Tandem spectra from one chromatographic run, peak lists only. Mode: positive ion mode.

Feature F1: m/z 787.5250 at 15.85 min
|mz|Abundance|
|:---|:---|
|787.5339|1000|
|391.2843|420|
|769.5206|359|
|579.0616|334|
|418.8643|309|
|530.0630|309|
|637.3665|297|
|212.8104|284|
|782.9784|272|
|505.3485|260|

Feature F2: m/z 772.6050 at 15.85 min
|mz|Abundance|
|:---|:---|
|772.5989|1000|
|355.0708|180|
|754.5975|130|
|341.9820|123|
|692.6237|115|
|474.2657|100|
|520.2760|100|
|604.0641|96|
|151.0870|92|
|519.8474|92|

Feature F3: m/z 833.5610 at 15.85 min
|mz|Abundance|
|:---|:---|
|833.5673|1000|
|371.1080|234|
|445.1336|148|
|565.8391|142|
|371.0913|136|
|429.0827|133|
|584.3576|127|
|355.0654|94|
|667.7906|85|
|445.3376|76|

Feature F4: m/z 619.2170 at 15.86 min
|mz|Abundance|
|:---|:---|
|117.0949|1000|
|323.1275|452|
|602.4463|452|
|245.1048|419|
|301.0970|419|
|270.2529|403|
|574.4163|371|
|258.1533|355|
|578.5089|355|
|157.1188|339|

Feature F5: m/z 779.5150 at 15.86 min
|mz|Abundance|
|:---|:---|
|779.5182|1000|
|641.0390|128|
|165.1088|120|
|145.1111|112|
|327.2183|102|
|335.2251|91|
|455.2670|89|
|732.5639|86|
|316.1540|65|
|666.9414|57|

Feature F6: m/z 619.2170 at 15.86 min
|mz|Abundance|
|:---|:---|
|468.1172|1000|
|602.5867|282|
|602.5654|239|
|361.2247|222|
|619.2249|188|
|198.1246|180|
|328.2306|171|
|575.4874|171|
|104.0107|162|
|255.2233|162|

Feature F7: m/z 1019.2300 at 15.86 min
|mz|Abundance|
|:---|:---|
|1019.2153|1000|
|775.5026|124|
|633.9023|96|
|976.2724|96|
|876.7269|88|
|803.8950|73|
|622.0394|67|
|919.8375|59|
|273.1959|47|
|363.1228|47|

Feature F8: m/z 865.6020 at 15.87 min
|mz|Abundance|
|:---|:---|
|865.6129|1000|
|848.7764|415|
|797.5485|360|
|661.4529|284|
|206.1420|249|
|564.4673|228|
|579.3916|228|
|704.4688|221|
|829.5939|221|
|123.1179|208|

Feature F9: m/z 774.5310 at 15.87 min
|mz|Abundance|
|:---|:---|
|356.0792|1000|
|371.0948|807|
|137.1138|614|
|768.8550|512|
|157.1201|421|
|763.7272|421|
|735.5102|386|
|229.1403|375|
|503.3175|375|
|371.1145|353|

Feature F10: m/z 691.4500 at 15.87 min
|mz|Abundance|
|:---|:---|
|664.1509|1000|
|100.1126|785|
|667.8077|355|
|240.1599|323|
|622.1712|323|
|420.9640|280|
|565.4747|280|
|383.1285|258|
|418.0645|258|
|655.9742|247|

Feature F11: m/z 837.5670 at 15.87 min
|mz|Abundance|
|:---|:---|
|837.5577|1000|
|157.1046|215|
|668.1204|153|
|791.5973|105|
|504.3515|86|
|448.1234|78|
|621.9622|73|
|786.4042|67|
|291.7343|65|
|798.0384|65|

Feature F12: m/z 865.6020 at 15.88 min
|mz|Abundance|
|:---|:---|
|865.6036|1000|
|187.1116|580|
|331.2096|420|
|521.9406|398|
|701.7969|364|
|396.9337|329|
|281.1774|318|
|489.2806|318|
|788.0298|295|
|836.7148|295|

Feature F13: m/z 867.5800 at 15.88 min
|mz|Abundance|
|:---|:---|
|867.5885|1000|
|702.1572|112|
|852.7443|71|
|314.9952|54|
|686.8073|54|
|804.2133|54|
|608.0319|52|
|850.8860|52|
|832.6283|50|
|330.9459|45|

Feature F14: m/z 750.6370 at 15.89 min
|mz|Abundance|
|:---|:---|
|100.1172|1000|
|691.4510|619|
|730.8344|369|
|378.1423|357|
|729.2188|321|
|210.1541|310|
|179.1090|286|
|741.1227|286|
|608.3947|262|
|750.6310|262|

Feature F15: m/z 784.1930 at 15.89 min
|mz|Abundance|
|:---|:---|
|784.2002|1000|
|303.2046|65|
|575.8707|53|
|117.1008|46|
|234.1811|46|
|442.8090|46|
|639.0823|46|
|779.2072|46|
|361.2234|40|
|700.3059|40|

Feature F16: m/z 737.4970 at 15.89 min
|mz|Abundance|
|:---|:---|
|737.5021|1000|
|589.3951|75|
|635.3961|75|
|402.2191|66|
|716.1573|66|
|584.8646|63|
|299.2578|58|
|315.0222|55|
|693.4753|55|
|117.0915|52|

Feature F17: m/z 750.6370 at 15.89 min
|mz|Abundance|
|:---|:---|
|373.8678|1000|
|499.1340|684|
|564.6209|631|
|733.5994|631|
|488.0312|605|
|165.1678|553|
|371.3741|526|
|256.1841|474|
|465.3182|474|
|709.6114|474|

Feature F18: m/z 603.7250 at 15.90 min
|mz|Abundance|
|:---|:---|
|563.3960|1000|
|117.0923|810|
|430.3473|586|
|522.9512|500|
|407.2588|379|
|409.7617|310|

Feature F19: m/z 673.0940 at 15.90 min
|mz|Abundance|
|:---|:---|
|505.1541|1000|
|95.0879|911|
|594.4399|822|
|656.9244|778|
|619.4111|733|
|445.1486|711|
|286.9777|689|
|576.3624|645|
|455.2851|600|
|518.3923|578|

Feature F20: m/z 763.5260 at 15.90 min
|mz|Abundance|
|:---|:---|
|264.1933|1000|
|763.5186|504|
|205.1215|495|
|210.1284|474|
|727.6353|474|
|264.1788|379|
|100.1188|347|
|439.1491|337|
|425.2798|326|
|703.5203|305|

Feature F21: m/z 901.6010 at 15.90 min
|mz|Abundance|
|:---|:---|
|901.5996|1000|
|572.3074|160|
|231.1562|106|
|361.2175|76|
|377.3430|68|
|387.0945|65|
|532.7593|65|
|678.0368|65|
|582.8306|60|
|867.8594|57|

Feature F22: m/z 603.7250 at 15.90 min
|mz|Abundance|
|:---|:---|
|225.2651|1000|
|404.7675|929|
|473.2550|893|
|349.1199|786|
|379.8209|786|
|464.4372|750|
|522.9367|750|
|222.1833|715|
|400.2498|715|
|405.1385|715|

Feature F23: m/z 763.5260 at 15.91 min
|mz|Abundance|
|:---|:---|
|460.8067|1000|
|555.3713|757|
|737.5327|667|
|722.5087|606|
|735.8393|530|
|595.0642|469|
|246.1128|439|
|554.4553|439|
|284.2630|424|
|736.1606|409|

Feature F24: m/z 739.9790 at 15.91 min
|mz|Abundance|
|:---|:---|
|739.9886|1000|
|117.0930|345|
|648.7559|235|
|405.0208|210|
|683.8795|210|
|722.9263|176|
|449.3108|168|
|597.6558|168|
|388.2611|151|
|488.2343|151|

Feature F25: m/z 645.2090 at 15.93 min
|mz|Abundance|
|:---|:---|
|367.3406|1000|
|301.2803|892|
|178.1292|865|
|603.3969|676|
|371.7359|622|
|277.1559|541|
|192.9444|514|
|221.0396|514|
|282.8878|514|
|418.0588|514|

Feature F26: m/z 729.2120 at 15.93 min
|mz|Abundance|
|:---|:---|
|729.2070|1000|
|518.3677|336|
|309.0336|311|
|117.0979|299|
|216.9236|299|
|661.4548|299|
|687.1938|299|
|235.0015|224|
|247.0968|224|
|689.4203|224|

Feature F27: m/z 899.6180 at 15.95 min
|mz|Abundance|
|:---|:---|
|618.5746|1000|
|858.1783|943|
|283.2956|858|
|777.0049|858|
|645.4354|800|
|323.2286|771|
|335.8884|771|
|786.0272|743|
|621.5579|714|
|598.4152|686|

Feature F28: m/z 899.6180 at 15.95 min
|mz|Abundance|
|:---|:---|
|253.1396|1000|
|619.3764|1000|
|413.1935|879|
|868.5737|879|
|441.2785|848|
|618.5674|727|
|665.0707|697|
|215.1482|667|
|639.0609|636|
|816.8467|636|

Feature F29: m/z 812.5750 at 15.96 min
|mz|Abundance|
|:---|:---|
|352.2313|1000|
|606.9148|915|
|758.5137|766|
|767.5941|681|
|291.2229|617|
|433.9061|617|
|224.1661|596|
|659.9152|574|
|777.6249|574|
|625.0559|532|

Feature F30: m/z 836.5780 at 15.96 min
|mz|Abundance|
|:---|:---|
|460.3085|1000|
|391.2437|844|
|818.5613|703|
|650.4079|578|
|694.2208|562|
|737.4947|515|
|814.5550|500|
|118.1006|422|
|633.1442|406|
|446.7375|375|

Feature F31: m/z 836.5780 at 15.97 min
|mz|Abundance|
|:---|:---|
|813.5421|1000|
|651.4312|427|
|707.4913|379|
|140.0639|320|
|371.1169|320|
|753.4615|291|
|810.3160|281|
|675.4457|262|
|311.1174|243|
|562.7317|243|

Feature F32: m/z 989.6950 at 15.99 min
|mz|Abundance|
|:---|:---|
|858.5276|1000|
|645.4301|500|
|503.6582|484|
|281.0050|419|
|117.0576|387|
|967.7531|387|
|709.4398|323|
|778.2106|323|
|862.7218|323|
|160.0681|307|

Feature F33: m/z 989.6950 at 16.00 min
|mz|Abundance|
|:---|:---|
|173.9982|1000|
|961.1475|882|
|423.0152|765|
|625.2880|676|
|175.1283|647|
|487.9976|647|
|941.6540|618|
|679.4317|588|
|876.0250|588|
|819.2303|529|

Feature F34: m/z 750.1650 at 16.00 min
|mz|Abundance|
|:---|:---|
|750.1683|1000|
|681.4443|389|
|224.1729|183|
|607.3919|130|
|508.4059|111|
|700.5049|111|
|636.9153|103|
|607.3622|99|
|498.3732|95|
|488.3106|92|

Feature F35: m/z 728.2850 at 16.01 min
|mz|Abundance|
|:---|:---|
|687.4468|1000|
|447.3000|706|
|691.5701|647|
|695.3345|628|
|173.1185|588|
|357.0764|549|
|387.2396|490|
|561.3693|471|
|596.3716|431|
|687.3287|412|

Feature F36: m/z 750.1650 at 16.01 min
|mz|Abundance|
|:---|:---|
|727.4721|1000|
|603.9264|667|
|729.4796|646|
|186.1265|469|
|414.9517|458|
|741.9948|354|
|182.1509|260|
|729.2392|260|
|730.4745|229|
|314.9918|219|

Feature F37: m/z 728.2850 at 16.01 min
|mz|Abundance|
|:---|:---|
|162.0353|1000|
|581.1475|931|
|439.7909|759|
|581.1292|707|
|215.1430|672|
|533.0695|655|
|686.8148|569|
|701.4705|569|
|422.2690|483|
|441.3276|448|

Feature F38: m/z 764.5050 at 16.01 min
|mz|Abundance|
|:---|:---|
|725.5066|1000|
|764.5142|885|
|341.2879|769|
|382.0965|596|
|367.0753|577|
|651.5391|577|
|526.3579|500|
|679.4492|481|
|333.2110|462|
|686.4708|442|

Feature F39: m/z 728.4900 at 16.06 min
|mz|Abundance|
|:---|:---|
|687.4477|1000|
|380.0789|613|
|427.3061|450|
|711.4966|388|
|430.4473|375|
|623.4691|375|
|347.2354|338|
|188.8308|313|
|583.4044|313|
|615.4281|313|

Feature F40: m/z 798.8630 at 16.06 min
|mz|Abundance|
|:---|:---|
|798.8682|1000|
|456.0682|118|
|737.4952|90|
|385.1324|84|
|297.2667|81|
|736.1522|81|
|526.3280|79|
|672.9265|79|
|770.5262|79|
|356.2823|67|

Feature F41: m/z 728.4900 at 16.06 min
|mz|Abundance|
|:---|:---|
|687.4431|1000|
|728.4929|799|
|140.0718|343|
|137.1078|333|
|436.1379|276|
|317.1984|266|
|272.2451|257|
|222.1429|247|
|389.1980|247|
|570.3386|247|

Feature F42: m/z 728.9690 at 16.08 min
|mz|Abundance|
|:---|:---|
|728.9760|1000|
|687.4446|327|
|124.0910|250|
|287.1534|208|
|445.7743|208|
|393.2453|196|
|632.5126|167|
|687.4173|143|
|313.8651|131|
|473.0970|131|

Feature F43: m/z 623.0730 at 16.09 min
|mz|Abundance|
|:---|:---|
|195.1135|1000|
|501.2222|929|
|293.0098|893|
|587.3557|893|
|117.9948|786|
|425.1210|786|
|234.1480|750|
|512.2212|750|
|545.6481|750|
|567.3138|714|

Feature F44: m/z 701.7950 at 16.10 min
|mz|Abundance|
|:---|:---|
|681.4572|1000|
|89.0577|924|
|429.8616|872|
|89.0660|846|
|221.1460|769|
|650.4241|718|
|438.8339|667|
|569.3884|641|
|534.1464|564|
|534.2802|564|

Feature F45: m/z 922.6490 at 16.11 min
|mz|Abundance|
|:---|:---|
|922.6400|1000|
|340.8144|287|
|319.3521|208|
|915.5767|173|
|310.2011|168|
|726.1668|139|
|358.2030|134|
|317.2081|114|
|769.9043|114|
|901.5844|114|

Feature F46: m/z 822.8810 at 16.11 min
|mz|Abundance|
|:---|:---|
|822.8735|1000|
|596.9899|599|
|806.0372|586|
|606.2913|495|
|762.4355|495|
|347.1623|482|
|483.3290|443|
|536.3684|378|
|776.2206|339|
|605.8893|313|

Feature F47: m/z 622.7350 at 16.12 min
|mz|Abundance|
|:---|:---|
|452.9550|1000|
|379.2477|960|
|295.8634|879|
|323.8393|839|
|321.1727|800|
|388.2444|800|
|521.1396|720|

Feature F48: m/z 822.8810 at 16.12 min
|mz|Abundance|
|:---|:---|
|822.8712|1000|
|117.0907|280|
|803.8784|260|
|409.3303|233|
|780.3983|207|
|551.0156|200|
|495.4548|193|
|654.0207|193|
|687.1302|173|
|777.2601|147|

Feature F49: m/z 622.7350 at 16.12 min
|mz|Abundance|
|:---|:---|
|287.1678|1000|
|111.0874|923|
|100.1132|519|
|550.2485|461|
|578.0995|442|
|429.2773|423|
|411.9026|365|
|262.1102|346|
|336.1183|346|
|428.9496|346|

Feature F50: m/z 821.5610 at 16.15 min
|mz|Abundance|
|:---|:---|
|462.1579|1000|
|151.0099|892|
|452.3855|554|
|437.2431|386|
|696.1885|373|
|731.6091|373|
|740.9485|325|
|552.5121|301|
|554.2797|289|
|59.0600|277|

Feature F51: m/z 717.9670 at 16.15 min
|mz|Abundance|
|:---|:---|
|708.2244|1000|
|717.9725|944|
|460.8049|521|
|675.4901|465|
|441.2932|254|
|117.0850|204|
|457.7598|190|
|549.2485|176|
|233.9174|169|
|458.2919|169|

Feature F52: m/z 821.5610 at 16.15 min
|mz|Abundance|
|:---|:---|
|821.5517|1000|
|206.1438|505|
|248.1607|475|
|477.0257|475|
|807.9001|364|
|805.7782|354|
|331.2101|293|
|533.3563|293|
|629.3704|293|
|208.0234|283|

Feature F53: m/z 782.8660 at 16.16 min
|mz|Abundance|
|:---|:---|
|765.7540|1000|
|730.0046|494|
|409.2697|456|
|567.1302|418|
|640.4299|367|
|748.4738|367|
|424.8730|342|
|695.4253|329|
|695.5692|316|
|372.2314|266|

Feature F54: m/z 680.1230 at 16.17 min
|mz|Abundance|
|:---|:---|
|496.8296|1000|
|311.2282|976|
|662.6750|809|
|411.9157|667|
|659.9210|667|
|677.2391|643|
|680.1202|643|
|233.1762|619|
|59.0532|595|
|249.0760|572|

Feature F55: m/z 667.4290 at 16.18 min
|mz|Abundance|
|:---|:---|
|627.4512|1000|
|468.0606|304|
|615.3982|250|
|542.0153|239|
|315.2289|228|
|279.1212|217|
|427.8654|196|
|536.3857|196|
|652.4292|196|

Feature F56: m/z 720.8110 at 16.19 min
|mz|Abundance|
|:---|:---|
|720.8203|1000|
|693.4886|115|
|385.0783|109|
|717.9938|70|
|353.9915|67|
|635.4744|59|
|59.0623|56|
|357.0810|50|
|433.2229|50|
|599.6747|50|

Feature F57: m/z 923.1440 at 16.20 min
|mz|Abundance|
|:---|:---|
|923.1523|1000|
|769.5354|95|
|613.9991|81|
|804.5363|81|
|557.0221|68|
|921.3866|64|
|749.8950|54|
|657.5099|45|
|856.6143|45|
|288.7771|41|

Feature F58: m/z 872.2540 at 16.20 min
|mz|Abundance|
|:---|:---|
|872.2469|1000|
|835.9208|147|
|547.0245|84|
|591.2120|77|
|792.7242|70|
|805.7316|70|
|187.1277|63|
|193.0172|63|
|826.5975|63|
|831.5499|63|

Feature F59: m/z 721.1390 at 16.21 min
|mz|Abundance|
|:---|:---|
|559.3356|1000|
|602.7111|978|
|227.2070|804|
|593.3883|522|
|696.9039|522|
|706.9639|522|
|637.1708|500|
|508.1239|457|
|80.9254|435|
|681.4985|435|

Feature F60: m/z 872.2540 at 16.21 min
|mz|Abundance|
|:---|:---|
|872.2514|1000|
|505.8784|265|
|845.6312|174|
|369.0572|129|
|623.3479|129|
|259.1605|122|
|525.3563|108|
|788.9834|108|
|831.8615|108|
|865.1522|87|

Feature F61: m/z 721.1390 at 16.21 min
|mz|Abundance|
|:---|:---|
|617.8888|1000|
|687.1448|650|
|341.3419|550|
|665.4393|467|
|128.0779|400|
|703.9379|383|
|639.9493|367|
|708.1490|367|
|177.0289|350|
|641.4230|350|

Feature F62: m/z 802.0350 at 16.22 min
|mz|Abundance|
|:---|:---|
|802.0287|1000|
|488.3370|229|
|751.1931|214|
|773.4176|186|
|767.5991|172|
|622.4319|157|
|418.3223|150|
|445.2705|150|
|207.0570|143|
|526.3222|143|

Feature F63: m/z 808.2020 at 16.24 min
|mz|Abundance|
|:---|:---|
|116.0834|1000|
|763.5074|978|
|529.9455|808|
|762.6915|617|
|787.7671|595|
|89.0534|574|
|453.0483|553|
|231.1988|511|
|443.1915|511|
|741.5682|511|

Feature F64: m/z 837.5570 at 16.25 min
|mz|Abundance|
|:---|:---|
|837.5563|1000|
|529.7628|89|
|706.4827|82|
|737.4955|82|
|801.5061|77|
|808.5304|77|
|397.2586|72|
|783.1019|69|
|808.8572|69|
|796.9338|67|

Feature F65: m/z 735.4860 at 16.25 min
|mz|Abundance|
|:---|:---|
|735.4954|1000|
|320.1246|63|
|731.9444|54|
|611.3880|34|
|684.4595|27|
|406.3655|25|
|487.0685|25|
|541.8757|25|
|687.1458|25|
|523.4653|24|

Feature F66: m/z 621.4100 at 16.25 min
|mz|Abundance|
|:---|:---|
|621.4045|1000|
|235.1669|380|
|433.3084|232|
|206.1408|223|
|487.1559|190|
|429.2841|181|
|507.9793|148|
|541.5478|134|
|609.8317|116|
|460.8027|111|

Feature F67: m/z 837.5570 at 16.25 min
|mz|Abundance|
|:---|:---|
|837.5499|1000|
|359.0647|147|
|316.1633|143|
|400.0107|138|
|430.8733|125|
|479.7242|120|
|613.2407|120|
|693.1875|120|
|239.0911|112|
|692.6970|112|

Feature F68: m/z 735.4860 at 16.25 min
|mz|Abundance|
|:---|:---|
|735.4963|1000|
|513.3533|70|
|104.1094|47|
|487.1457|47|
|668.6300|47|
|575.9205|41|
|175.1329|39|
|351.0412|39|
|706.8132|39|
|348.0555|37|

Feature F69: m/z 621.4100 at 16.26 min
|mz|Abundance|
|:---|:---|
|621.4157|1000|
|288.1789|251|
|177.1263|203|
|536.3594|164|
|157.1172|159|
|164.0325|145|
|331.2541|145|
|293.2006|125|
|577.4999|116|
|536.3794|111|

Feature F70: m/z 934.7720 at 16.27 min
|mz|Abundance|
|:---|:---|
|879.4719|1000|
|835.6011|925|
|804.2004|725|
|744.9816|700|
|447.8178|600|
|915.0999|600|
|783.5587|550|
|264.1889|525|
|467.2898|525|
|849.9822|525|

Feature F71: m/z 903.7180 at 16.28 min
|mz|Abundance|
|:---|:---|
|903.7099|1000|
|823.8162|98|
|889.8114|96|
|687.4565|73|
|574.3168|65|
|786.2688|65|
|784.0043|63|
|283.2605|46|
|631.9906|46|
|729.4053|46|

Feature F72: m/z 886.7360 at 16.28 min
|mz|Abundance|
|:---|:---|
|886.7404|1000|
|526.1532|923|
|695.3915|923|
|750.9932|769|
|838.5552|692|
|560.3891|615|
|608.4530|590|
|250.9051|564|
|268.8708|564|
|403.1462|564|

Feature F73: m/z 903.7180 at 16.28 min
|mz|Abundance|
|:---|:---|
|903.7105|1000|
|489.5515|109|
|881.2456|71|
|823.2206|69|
|662.0020|64|
|797.5688|58|
|836.2793|58|
|769.5090|56|
|433.6958|53|
|439.2954|53|

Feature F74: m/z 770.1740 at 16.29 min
|mz|Abundance|
|:---|:---|
|415.0723|1000|
|755.2524|1000|
|588.0250|607|
|313.9117|589|
|753.5068|536|
|334.2081|429|
|719.2012|375|
|754.7277|375|
|558.3534|357|
|688.9554|357|

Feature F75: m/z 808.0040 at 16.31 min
|mz|Abundance|
|:---|:---|
|344.2230|1000|
|693.4557|913|
|249.8958|739|
|519.2543|725|
|375.9541|580|
|770.6048|478|
|253.0770|420|
|758.9852|377|
|157.1245|362|
|745.6728|362|

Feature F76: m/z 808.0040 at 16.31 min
|mz|Abundance|
|:---|:---|
|723.3242|1000|
|658.9062|700|
|780.5122|560|
|190.9431|540|
|768.9177|520|
|789.1816|520|
|115.0742|500|
|405.0253|500|
|789.8617|500|
|621.2268|460|

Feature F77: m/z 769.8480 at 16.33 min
|mz|Abundance|
|:---|:---|
|769.8453|1000|
|566.8784|70|
|419.1705|57|
|524.8331|52|
|659.6803|48|
|295.0776|42|
|311.3288|42|
|685.1276|42|
|287.0704|41|
|450.3259|41|

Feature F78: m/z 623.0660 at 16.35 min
|mz|Abundance|
|:---|:---|
|602.4014|1000|
|293.8979|971|
|327.7810|943|
|537.2119|743|
|341.3399|600|
|381.2047|600|
|123.9356|572|
|182.1198|572|
|219.0430|572|
|241.0433|572|

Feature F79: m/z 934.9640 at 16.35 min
|mz|Abundance|
|:---|:---|
|754.5121|1000|
|636.5690|366|
|735.3893|366|
|882.6081|329|
|862.7191|317|
|776.7195|293|
|855.3403|268|
|396.8168|256|
|457.4351|232|
|507.3663|219|

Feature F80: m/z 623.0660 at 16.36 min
|mz|Abundance|
|:---|:---|
|351.9753|1000|
|505.3296|1000|
|293.1442|808|
|301.1820|769|
|427.1625|769|
|435.5078|769|
|277.1360|731|
|521.3376|731|
|497.0653|693|

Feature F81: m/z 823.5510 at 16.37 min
|mz|Abundance|
|:---|:---|
|823.5588|1000|
|733.4593|126|
|270.9447|119|
|347.2786|113|
|497.7660|76|
|564.3344|74|
|546.9208|64|
|692.7525|64|
|650.2632|57|
|562.8838|47|

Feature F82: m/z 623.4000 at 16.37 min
|mz|Abundance|
|:---|:---|
|623.3967|1000|
|596.2652|231|
|609.0648|231|
|562.0588|222|
|284.1745|185|
|356.1351|185|
|329.0577|175|
|133.0845|166|
|369.2375|166|
|596.1196|166|

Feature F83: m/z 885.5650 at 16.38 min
|mz|Abundance|
|:---|:---|
|885.5627|1000|
|677.4413|159|
|856.9363|151|
|613.9391|142|
|879.5851|126|
|756.9484|105|
|177.0268|101|
|306.0185|101|
|491.3346|101|
|555.8401|88|

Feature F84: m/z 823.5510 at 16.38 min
|mz|Abundance|
|:---|:---|
|823.5627|1000|
|678.0413|149|
|646.9454|111|
|433.0648|77|
|228.0313|72|
|284.2762|72|
|239.2316|66|
|269.2625|66|
|779.5020|58|
|340.3277|55|

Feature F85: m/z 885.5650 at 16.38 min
|mz|Abundance|
|:---|:---|
|885.5576|1000|
|860.5233|560|
|882.4756|180|
|245.1674|155|
|703.0410|130|
|663.0552|120|
|823.0461|120|
|547.2809|115|
|800.6480|115|
|439.2740|105|

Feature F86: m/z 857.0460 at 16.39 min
|mz|Abundance|
|:---|:---|
|269.0383|1000|
|788.5123|909|
|407.0282|879|
|624.4260|788|
|798.9839|758|
|820.5595|667|
|376.3652|637|
|572.9228|637|
|838.7747|606|
|661.4714|576|

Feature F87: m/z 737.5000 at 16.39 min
|mz|Abundance|
|:---|:---|
|737.5024|1000|
|244.1525|232|
|228.8111|111|
|674.6490|105|
|453.2765|90|
|722.8552|87|
|692.9526|75|
|591.4024|72|
|275.0835|69|
|655.2074|69|

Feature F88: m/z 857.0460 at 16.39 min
|mz|Abundance|
|:---|:---|
|699.4672|1000|
|684.1077|504|
|618.7851|274|
|644.8802|274|
|330.2180|245|
|840.7303|215|
|378.0417|207|
|837.5583|207|
|837.5830|178|
|854.5901|178|

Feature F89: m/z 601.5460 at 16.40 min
|mz|Abundance|
|:---|:---|
|467.3678|1000|
|105.0736|631|
|90.9793|309|
|213.1487|286|
|313.0431|286|
|355.2051|238|
|382.2722|238|
|535.4834|238|
|109.1045|226|
|340.9445|214|

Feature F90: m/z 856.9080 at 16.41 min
|mz|Abundance|
|:---|:---|
|856.9035|1000|
|687.1107|484|
|810.6926|396|
|815.9669|396|
|842.5644|330|
|561.7864|297|
|588.2828|231|
|726.8649|231|
|355.0651|220|
|780.2673|209|

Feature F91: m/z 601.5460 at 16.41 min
|mz|Abundance|
|:---|:---|
|278.9062|1000|
|601.5380|775|
|569.4132|736|
|317.1554|500|
|475.2901|472|
|117.0963|458|
|133.0952|333|
|228.9629|306|
|399.0732|306|
|411.2607|306|

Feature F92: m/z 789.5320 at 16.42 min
|mz|Abundance|
|:---|:---|
|789.5299|1000|
|529.0565|87|
|766.1652|84|
|729.9852|72|
|756.8305|72|
|783.2094|71|
|666.9716|59|
|294.1716|49|
|767.7676|49|
|561.8754|41|

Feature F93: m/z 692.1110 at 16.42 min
|mz|Abundance|
|:---|:---|
|321.3311|1000|
|652.5292|912|
|679.1367|412|
|380.2397|382|
|303.2751|368|
|429.3003|324|
|594.1168|324|
|687.4700|309|
|245.0380|294|
|389.2448|294|

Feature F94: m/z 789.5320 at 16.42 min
|mz|Abundance|
|:---|:---|
|789.5369|1000|
|348.2960|96|
|594.4600|50|
|307.1579|45|
|755.4641|42|
|433.7662|41|
|428.7413|35|
|684.9778|31|
|737.5033|31|
|758.9924|31|

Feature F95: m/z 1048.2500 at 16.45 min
|mz|Abundance|
|:---|:---|
|576.8002|1000|
|986.1418|647|
|916.9443|628|
|581.9339|608|
|887.0776|588|
|814.5122|431|
|1016.1528|412|
|1026.0281|392|
|987.7095|373|
|811.0014|353|

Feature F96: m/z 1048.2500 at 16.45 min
|mz|Abundance|
|:---|:---|
|1003.6568|1000|
|687.1149|951|
|965.0417|951|
|539.0781|732|
|857.9223|707|
|278.0015|585|
|659.5025|585|
|731.2066|561|
|872.2289|561|
|489.9961|537|

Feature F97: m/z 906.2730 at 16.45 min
|mz|Abundance|
|:---|:---|
|906.2645|1000|
|295.1044|134|
|642.5276|115|
|689.9150|102|
|787.5325|92|
|757.7853|73|
|165.0908|66|
|594.5716|66|
|355.0990|60|
|520.8551|60|

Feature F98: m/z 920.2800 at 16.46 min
|mz|Abundance|
|:---|:---|
|920.2919|1000|
|920.2682|325|
|250.1989|103|
|611.5327|96|
|397.1208|94|
|747.2413|94|
|507.1874|80|
|701.4835|80|
|808.5577|54|
|739.0164|52|

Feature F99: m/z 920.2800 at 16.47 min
|mz|Abundance|
|:---|:---|
|920.2829|1000|
|696.2097|93|
|842.6832|85|
|560.3686|75|
|878.0776|65|
|915.8081|63|
|670.9051|60|
|807.8189|58|
|757.7491|53|
|879.9031|53|

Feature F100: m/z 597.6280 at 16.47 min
|mz|Abundance|
|:---|:---|
|269.0516|1000|
|216.9341|886|
|351.3032|682|
|368.1099|659|
|507.2557|545|
|228.1632|477|
|258.9926|454|
|104.9923|409|
|204.0692|409|
|221.0832|409|

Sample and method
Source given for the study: cover crops
Preparation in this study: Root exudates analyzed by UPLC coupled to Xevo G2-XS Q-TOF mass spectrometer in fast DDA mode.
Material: root exudate
Project: CoverCrop RootExudates LCMS/MS DDA
